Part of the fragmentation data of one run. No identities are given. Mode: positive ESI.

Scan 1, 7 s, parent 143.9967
83.9300	23
84.9597	999
97.0076	118
102.0129	46
102.9478	46
102.9702	168
120.0235	350
120.9806	22
121.9662	88
122.0191	408
125.9642	26

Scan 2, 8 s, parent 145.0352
84.9597	724
97.0075	73
102.9484	21
102.9700	71
104.0087	31
120.9804	26
121.9662	163
122.0191	999

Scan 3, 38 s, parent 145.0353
84.9597	417
97.0077	62
102.9706	89
103.0541	24
121.9662	104
122.0191	999

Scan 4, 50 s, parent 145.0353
84.9598	590
97.0076	78
102.9702	96
120.9809	23
121.9661	145
122.0191	999
126.9556	21

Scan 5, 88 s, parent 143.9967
78.9972	27
84.9597	999
97.0074	99
102.9703	127
117.0698	21
120.0234	380
120.9809	33
121.0268	20
121.9663	65
122.0190	460

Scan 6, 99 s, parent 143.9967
78.9972	27
84.9597	999
97.0076	111
102.9702	139
120.0235	404
120.9808	57
121.9658	56
122.0191	496

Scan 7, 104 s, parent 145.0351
84.9597	447
97.0075	64
102.9701	91
104.0085	23
120.9810	21
121.9660	137
122.0190	999

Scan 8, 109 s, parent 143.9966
84.9597	999
97.0076	179
102.0127	25
102.9702	139
120.0234	474
120.9808	64
121.9662	96
122.0190	436

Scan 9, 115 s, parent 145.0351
62.9292	23
84.9597	361
97.0075	46
102.9701	48
121.9661	144
122.0191	999

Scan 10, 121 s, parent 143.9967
62.9295	20
78.9970	22
84.9597	999
97.0075	179
102.0130	23
102.9700	148
104.0085	22
120.0235	525
120.9806	59
121.9659	122
122.0191	614

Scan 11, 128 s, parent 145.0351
62.9294	27
84.9597	321
97.0074	95
102.9701	60
104.0085	23
121.9659	194
122.0190	999

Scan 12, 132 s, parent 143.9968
78.9971	51
84.9597	999
97.0076	184
102.0132	22
102.9701	157
120.0234	593
120.9808	28
121.9660	125
122.0191	579

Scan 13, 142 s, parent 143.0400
60.9870	24
78.9975	61
84.9597	588
97.0075	229
102.0132	91
102.9706	90
120.0235	999
128.0622	56

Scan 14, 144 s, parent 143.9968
62.9292	27
78.9971	67
84.9597	999
97.0074	176
102.0126	31
102.9702	146
120.0234	539
120.9802	21
121.9660	202
122.0191	606

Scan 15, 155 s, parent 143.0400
60.9869	28
78.9974	69
84.9597	576
97.0075	263
102.0132	88
102.9705	64
120.0235	999

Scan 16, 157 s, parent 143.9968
62.9293	23
78.9971	72
84.9597	999
97.0075	227
102.0128	60
102.9703	187
120.0234	659
120.9807	31
121.0272	28
121.9660	186
122.0191	755

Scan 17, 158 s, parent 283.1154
82.0652	311
84.0808	405
130.0859	81
237.1960	144
283.1149	999

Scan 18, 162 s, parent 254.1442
93.0911	60
96.1133	52
190.0320	72
213.0427	477
231.0539	999
236.0371	116
249.0646	266
254.1436	817

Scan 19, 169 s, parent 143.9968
60.9580	52
60.9867	28
78.9971	55
84.9597	999
97.0076	234
102.0132	73
102.9702	151
103.9557	49
120.0234	800
121.9660	325
122.0191	878

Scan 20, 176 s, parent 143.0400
60.9581	47
60.9869	21
78.9971	57
84.9597	460
97.0075	239
102.0131	87
102.9701	65
118.9673	23
120.0235	999

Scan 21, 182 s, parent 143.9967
60.9869	36
62.9294	78
78.9971	72
84.9597	999
97.0075	227
102.0128	91
102.9700	157
103.0541	21
103.9554	26
104.0085	27
120.0235	790
121.9660	311
122.0191	852
134.0126	24

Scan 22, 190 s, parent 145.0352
62.9295	64
84.9598	244
97.0076	81
102.9702	21
103.9557	44
104.0086	43
117.0695	46
121.9660	314
122.0191	999

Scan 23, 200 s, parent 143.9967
56.9653	24
60.9582	21
62.9296	78
71.9521	25
78.9974	40
84.9597	853
97.0076	242
102.0132	99
102.9702	155
103.9556	38
120.0235	756
120.9653	28
120.9810	30
121.0273	21
121.9660	414
122.0191	999

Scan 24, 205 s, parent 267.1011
70.0369	32
107.0491	225
140.1680	39
154.1871	36
173.0599	62
193.1003	43
197.0952	44
203.1414	42
207.0804	74
221.0964	305
223.0777	36
225.0909	374
249.0902	444
249.1471	71
267.0974	999

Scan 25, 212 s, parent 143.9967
60.9581	25
62.9294	80
78.9972	79
79.0178	27
84.9597	867
97.0075	211
102.0129	60
102.9702	118
103.9554	24
104.0086	24
120.0234	735
121.9660	421
122.0191	999

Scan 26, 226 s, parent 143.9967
60.9580	40
62.9294	93
78.9971	31
79.0178	73
84.9597	859
97.0075	240
102.0130	70
102.9702	129
103.9555	27
104.0083	24
120.0235	719
120.9810	24
121.0270	28
121.9661	514
122.0191	999

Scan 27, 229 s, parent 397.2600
51.6375	19
62.2599	21
69.3949	21
98.6889	23
109.7693	24
110.6708	21
115.7710	26
121.6726	21
136.9431	21
227.6328	30
272.1266	110
347.4993	25
397.2551	999

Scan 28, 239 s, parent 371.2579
67.9587	54
79.0542	55
81.0699	85
95.0857	84
105.0696	71
107.0854	132
145.1003	121
159.1161	119
173.1321	70
185.1327	108
197.1310	74
204.8351	72
211.1476	117
301.1581	136
331.1873	62
335.2358	102
353.2474	674
371.2530	999

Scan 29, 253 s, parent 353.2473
81.0699	79
93.0697	62
105.0692	70
107.0855	81
133.1003	52
145.1008	97
157.1006	180
159.1168	100
171.1169	76
183.1174	52
196.7964	52
197.1322	89
225.1626	55
252.1851	53
273.1514	51
335.2355	238
343.2981	51
353.2499	999

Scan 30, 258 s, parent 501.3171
59.0496	134
90.0603	50
131.0697	92
200.0041	49
268.8531	59
483.3097	74
501.3206	999

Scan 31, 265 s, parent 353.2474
81.0701	68
94.9121	51
95.0859	72
109.1020	49
123.0807	56
157.1013	216
159.1171	117
171.1173	51
197.1324	50
211.1493	57
223.1486	55
225.1614	65
235.1481	51
245.1549	65
317.2274	80
335.2374	116
349.3194	49
353.2449	999

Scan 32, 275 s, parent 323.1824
140.9602	14
213.1281	28
299.0060	14
323.1824	999

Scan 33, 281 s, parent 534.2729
127.9337	45
429.2324	80
447.2413	417
448.7029	42
465.2513	999
511.2588	155

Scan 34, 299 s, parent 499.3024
80.9380	33
273.1874	33
320.1228	44
481.2900	265
499.2961	999

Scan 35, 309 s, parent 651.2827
62.0498	48
76.9712	47
79.9623	55
81.8713	45
126.1662	54
131.9973	60
166.8852	60
178.9313	58
180.1021	411
347.1048	281
359.1056	260
365.1157	999
624.5828	69
627.5488	59
651.2808	66

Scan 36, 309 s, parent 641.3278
212.0654	355
224.0655	999
225.0683	81
315.1679	216
316.1703	22
337.1490	664
338.1524	63
349.1505	121

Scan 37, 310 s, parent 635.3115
224.0601	260
331.1356	175
343.1337	59
349.1425	999
350.1495	63
367.1533	163
450.7135	48
456.2178	59
510.2236	76

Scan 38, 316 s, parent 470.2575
223.2229	35
429.2317	233
447.1847	75
447.2408	999
448.2444	164
458.8809	42

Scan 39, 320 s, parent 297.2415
67.0545	525
69.0701	254
71.0493	147
81.0699	999
83.0856	128
93.0699	110
95.0854	930
105.0697	134
109.1010	599
121.1011	305
123.1164	268
135.1166	360
137.1319	141
232.9290	545
250.9385	289
261.2223	263
279.2312	550
297.2397	507

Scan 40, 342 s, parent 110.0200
67.0545	39
77.9989	173
86.0063	34
87.0040	999
90.9473	22
96.0091	97

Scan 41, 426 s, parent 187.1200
88.0216	271
119.9593	38
121.8369	38
122.9641	172
187.1227	999

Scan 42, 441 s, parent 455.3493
69.0397	58
165.0915	100
248.0578	68
301.1138	69
349.0236	73
366.7587	66
379.3901	72
426.3920	72
455.3536	999

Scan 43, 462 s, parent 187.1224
51.0220	20
88.0215	191
97.9611	27
122.9641	54
159.0803	32
187.1224	999

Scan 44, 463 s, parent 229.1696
228.1745	260
228.2321	134
229.1457	142
229.1690	999

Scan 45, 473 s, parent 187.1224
52.9086	20
83.0855	25
88.0216	177
104.0536	22
122.9646	117
154.9542	31
187.1227	999

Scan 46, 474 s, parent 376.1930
55.0769	20
222.7681	27
237.0579	28
331.1344	43
333.1501	159
335.1662	999
335.2063	32
336.1699	158

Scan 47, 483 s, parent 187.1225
72.9135	18
88.0213	133
122.9646	146
127.0867	19
154.9544	22
168.0565	22
187.1227	999

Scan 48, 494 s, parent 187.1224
88.0215	163
122.9645	128
145.9801	20
187.1224	999

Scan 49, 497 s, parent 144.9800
62.9294	194
103.9554	137
121.9660	999
144.9819	35

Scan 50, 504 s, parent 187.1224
83.0853	19
88.0212	119
114.1098	15
122.9644	142
145.9803	35
187.1223	999

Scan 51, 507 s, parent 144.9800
62.9294	186
103.9555	144
121.9660	999
144.9820	46

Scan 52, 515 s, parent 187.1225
83.0853	19
88.0213	78
122.9643	94
173.1337	12
187.1224	999

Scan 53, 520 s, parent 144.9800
62.9294	186
103.9554	132
121.9660	999
144.9823	34

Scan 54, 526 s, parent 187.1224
70.9170	10
83.0854	14
88.0214	91
122.9640	69
145.9790	18
187.1224	999

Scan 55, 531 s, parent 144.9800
62.9294	206
103.9554	122
121.9660	999
144.9820	38

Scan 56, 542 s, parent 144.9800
62.9294	167
103.9555	128
120.9650	21
121.9660	999
144.9819	45

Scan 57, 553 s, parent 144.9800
62.9294	194
103.9555	129
120.9648	23
121.9660	999
144.9819	38

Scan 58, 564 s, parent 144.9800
62.9294	175
103.9554	125
121.9660	999
144.9819	38

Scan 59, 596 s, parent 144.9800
62.9294	199
103.9554	141
121.9660	999
144.9821	21

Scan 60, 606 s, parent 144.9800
62.9293	187
103.9554	120
121.9660	999
144.9820	49

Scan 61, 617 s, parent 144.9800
62.9293	171
103.9553	161
120.9649	21
121.9660	999
144.9819	20

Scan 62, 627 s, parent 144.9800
62.9294	181
103.9555	137
121.9660	999
144.9823	34

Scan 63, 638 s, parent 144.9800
62.9294	167
103.9555	138
121.9660	999
144.9817	58

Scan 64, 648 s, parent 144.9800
62.9294	198
103.9553	129
121.9660	999
144.9819	46

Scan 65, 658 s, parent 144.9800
62.9294	202
103.9553	137
121.9660	999
144.9820	33

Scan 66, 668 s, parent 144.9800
62.9293	186
103.9555	131
121.9660	999
144.9824	31

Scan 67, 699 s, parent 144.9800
62.9294	168
103.9556	134
121.9660	999

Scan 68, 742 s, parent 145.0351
62.9294	33
78.9971	22
84.9597	250
97.0073	63
102.9701	43
103.9554	26
104.0085	36
121.9659	206
122.0191	999
126.9552	33

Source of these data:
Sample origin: Rattus
MS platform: Q Exactive
Preparation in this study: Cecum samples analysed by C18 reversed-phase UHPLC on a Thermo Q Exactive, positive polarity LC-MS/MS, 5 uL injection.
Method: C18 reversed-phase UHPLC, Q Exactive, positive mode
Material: cecum
Dataset: SEED - Rat Cecum
Accession: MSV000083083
